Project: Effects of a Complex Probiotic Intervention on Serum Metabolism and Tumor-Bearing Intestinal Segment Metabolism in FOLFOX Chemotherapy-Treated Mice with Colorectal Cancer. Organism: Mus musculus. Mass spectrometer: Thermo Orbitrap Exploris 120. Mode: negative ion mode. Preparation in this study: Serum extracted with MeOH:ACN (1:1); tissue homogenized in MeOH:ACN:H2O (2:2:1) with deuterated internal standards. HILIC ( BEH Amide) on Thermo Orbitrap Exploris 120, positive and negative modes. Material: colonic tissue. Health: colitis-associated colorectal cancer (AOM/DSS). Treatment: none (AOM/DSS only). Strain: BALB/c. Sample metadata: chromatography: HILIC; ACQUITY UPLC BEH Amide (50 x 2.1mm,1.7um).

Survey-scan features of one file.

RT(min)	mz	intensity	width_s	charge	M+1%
4.42	425.079	6.2e5	11	-	-
4.42	154.947	2.4e5	23	-	-
4.42	87.008	1.9e5	66	-	-
4.42	447.061	1.4e5	7	-	-
4.43	314.975	1.1e6	3	-	-
4.43	388.964	1.0e6	3	-	-
4.43	341.024	3.1e5	5	-	-
4.43	343.999	1.5e5	5	-	-
4.43	370.999	1.4e5	4	-	-
4.44	372.969	8.6e5	9	1	17
4.44	364.967	7.0e5	4	-	-
4.44	293.996	4.0e5	11	-	-
4.44	378.981	2.0e5	8	-	-
4.44	349.016	1.8e5	8	-	-
4.45	294.992	1.7e6	10	1	9
4.45	371.973	2.3e5	8	-	-
4.45	282.957	1.6e5	14	-	-
4.45	273.001	1.5e5	5	-	-
4.46	582.116	2.9e5	2	-	-
4.46	337.039	1.2e5	39	-	-
4.49	304.017	1.4e5	7	-	-
4.49	251.988	1.3e5	8	-	-
4.50	222.014	5.5e5	7	-	-
4.50	136.964	3.4e5	4	-	-
4.50	224.989	2.3e5	7	-	-
4.50	341.972	2.2e5	8	-	-
4.51	400.989	3.6e5	6	-	-
4.51	303.012	3.1e5	6	-	-
4.51	387.116	2.2e5	6	-	-
4.51	330.959	2.1e5	2	-	-
4.51	329.985	1.7e5	3	-	-
4.51	217.988	1.5e5	7	-	-
4.51	336.999	1.3e5	4	-	-
4.51	319.979	1.2e5	9	-	-
4.51	519.998	1.2e5	5	-	-
4.51	318.986	1.2e5	6	-	-
4.51	520.949	1.0e5	6	-	-
4.52	306.961	1.5e6	3	-	-
4.52	259.970	1.0e6	8	-	-
4.52	357.946	6.5e5	9	-	-
4.52	356.999	4.5e5	10	-	-
4.52	275.943	3.1e5	8	-	-
4.52	281.030	3.0e5	6	-	-
4.52	379.929	2.5e5	8	-	-
4.52	477.907	1.7e5	10	-	-
4.52	219.977	1.6e5	28	-	-
4.52	416.963	1.6e5	6	-	-
4.52	254.899	1.4e5	12	-	-
4.52	422.971	1.3e5	6	-	-
4.52	596.942	1.3e5	5	-	-
4.52	476.957	1.2e5	8	-	-
4.52	400.040	1.1e5	5	-	-
4.52	438.945	1.1e5	6	-	-
4.53	237.988	1.3e6	8	-	-
4.53	395.903	1.8e5	8	-	-
4.53	297.954	1.6e5	8	-	-
4.53	498.966	1.5e5	7	-	-
4.53	335.966	1.3e5	8	-	-
4.55	373.921	2.0e5	9	-	-
4.55	471.898	1.2e5	9	-	-
4.56	462.065	8.5e5	3	1	16
4.56	230.529	3.3e5	3	-	-
4.56	400.027	2.0e5	3	-	-
4.56	560.042	1.5e5	3	-	-
4.56	554.121	1.1e5	3	-	-
4.57	305.067	9.5e5	5	2	23
4.57	709.119	7.0e5	4	1	28
4.57	633.124	4.7e5	4	1	21
4.57	731.101	2.9e5	4	1	30
4.57	455.925	2.2e5	8	-	-
4.57	649.098	1.8e5	3	-	-
4.57	667.062	1.6e5	3	-	-
4.57	829.078	1.2e5	4	-	-
4.57	358.964	1.2e5	3	-	-
4.57	747.074	1.1e5	3	-	-
4.58	493.880	1.3e5	10	-	-
4.58	575.883	1.1e5	9	-	-
4.59	347.001	1.0e5	16	-	-
4.60	90.992	1.4e5	66	-	-
4.60	161.009	1.4e5	56	-	-
4.61	323.077	1.9e5	5	-	-
4.61	421.053	1.7e5	6	-	-
4.62	111.008	1.5e6	36	1	5
4.62	184.985	3.8e5	19	-	-
4.62	209.029	3.0e5	47	-	-
4.62	392.071	2.5e5	5	-	-
4.62	519.030	1.9e5	6	-	-
4.62	481.997	1.5e5	8	-	-
4.62	541.012	1.3e5	7	-	-
4.63	280.034	1.1e6	7	1	6
4.63	168.042	8.6e5	7	1	5
4.63	513.944	1.6e5	8	-	-
4.63	659.053	1.4e5	5	-	-
4.63	245.053	1.1e5	7	-	-
4.65	475.988	7.0e5	8	1	7
4.65	378.011	5.6e5	8	-	-
4.65	497.971	4.1e5	9	-	-
4.65	399.993	4.1e5	9	-	-
4.65	595.947	2.8e5	9	-	-
4.65	573.964	2.4e5	7	-	-
